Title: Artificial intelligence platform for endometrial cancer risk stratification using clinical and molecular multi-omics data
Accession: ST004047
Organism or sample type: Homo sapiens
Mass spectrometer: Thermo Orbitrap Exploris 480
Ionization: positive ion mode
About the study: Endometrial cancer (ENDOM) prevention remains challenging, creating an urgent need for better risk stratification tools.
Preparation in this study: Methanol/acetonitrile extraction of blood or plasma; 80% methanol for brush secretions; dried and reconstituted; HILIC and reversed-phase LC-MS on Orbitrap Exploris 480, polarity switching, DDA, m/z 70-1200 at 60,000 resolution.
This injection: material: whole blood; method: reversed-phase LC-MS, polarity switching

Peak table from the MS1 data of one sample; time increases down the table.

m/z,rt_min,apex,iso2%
138.089,10.85,8.6e5,-
186.995,10.86,6.0e6,-
154.120,10.86,5.5e6,-
389.972,10.86,2.9e6,-
118.086,10.86,2.9e6,-
367.991,10.86,1.9e6,-
331.045,10.86,1.9e6,-
353.026,10.86,1.6e6,-
375.008,10.86,1.2e6,-
164.930,10.86,1.0e6,-
305.157,10.86,7.2e5,-
534.295,10.86,7.0e5,-
433.005,10.86,6.3e5,-
168.136,10.86,4.2e5,-
128.953,10.89,8.4e5,-
428.037,10.89,4.5e5,-
119.126,10.90,5.6e6,-
315.067,10.91,1.5e6,-
371.000,10.91,1.3e6,-
337.049,10.91,9.1e5,-
359.031,10.91,5.5e5,-
128.954,10.92,9.7e5,-
74.060,10.95,4.7e6,-
288.992,10.95,6.2e5,-
184.082,10.96,3.5e6,16
124.024,10.96,2.4e6,-
116.986,10.96,2.2e6,-
82.537,10.96,2.2e6,-
202.093,10.96,5.0e5,-
165.051,10.97,2.1e6,15
329.007,10.97,1.1e6,-
88.023,10.97,8.1e5,-
247.004,10.99,3.0e6,15
158.049,10.99,2.8e6,-
70.013,10.99,2.4e6,-
222.005,10.99,5.5e5,-
177.080,10.99,5.3e5,-
198.989,11.00,2.8e6,-
404.993,11.00,1.2e6,-
304.970,11.00,1.1e6,-
282.014,11.00,9.4e5,14
319.055,11.00,5.9e5,-
300.024,11.00,5.5e5,-
446.981,11.00,4.7e5,-
420.971,11.01,3.2e6,-
200.060,11.01,3.1e6,-
322.990,11.01,1.8e6,-
502.974,11.01,1.3e6,-
176.023,11.01,1.2e6,-
155.013,11.01,9.5e5,-
360.958,11.01,7.1e5,-
301.045,11.01,5.7e5,-
584.977,11.01,4.2e5,-
181.029,11.02,3.4e6,-
297.991,11.02,1.7e6,-
298.953,11.02,8.0e5,-
330.969,11.02,7.8e5,-
317.022,11.02,6.7e5,-
219.091,11.02,4.8e5,-
79.018,11.03,4.6e6,-
97.991,11.03,2.1e6,-
117.022,11.03,1.1e6,-
426.988,11.03,1.0e6,-
112.979,11.03,9.9e5,-
190.012,11.03,9.4e5,-
143.995,11.03,8.1e5,-
175.064,11.03,4.8e5,-
362.957,11.03,4.1e5,-
99.531,11.04,8.2e5,-
341.001,11.04,5.9e5,-
248.066,11.04,4.6e5,-
421.974,11.04,4.5e5,-
508.991,11.05,5.6e5,-
192.008,11.05,4.4e5,-
88.023,11.06,1.1e6,-
199.001,11.06,8.5e5,-
280.954,11.06,5.5e5,-
496.956,11.06,4.9e5,-
81.521,11.10,1.0e6,-
262.015,11.11,4.6e5,-
88.023,11.15,1.4e6,-
99.512,11.16,7.7e5,-
90.526,11.17,3.3e6,-
88.023,11.22,1.8e6,-
70.013,11.23,4.5e6,-
97.991,11.23,2.0e6,-
83.536,11.23,5.3e5,-
79.520,11.24,4.5e5,-
124.024,11.25,2.4e6,-
71.029,11.25,2.1e6,-
82.537,11.26,3.0e6,-
83.038,11.28,5.1e5,-
88.023,11.30,1.9e6,-
97.991,11.31,2.3e6,-
338.001,11.31,4.4e5,-
70.013,11.32,5.5e6,-
88.023,11.37,2.1e6,-
90.526,11.40,2.4e6,-
71.029,11.40,2.1e6,-
289.986,11.40,4.1e5,-
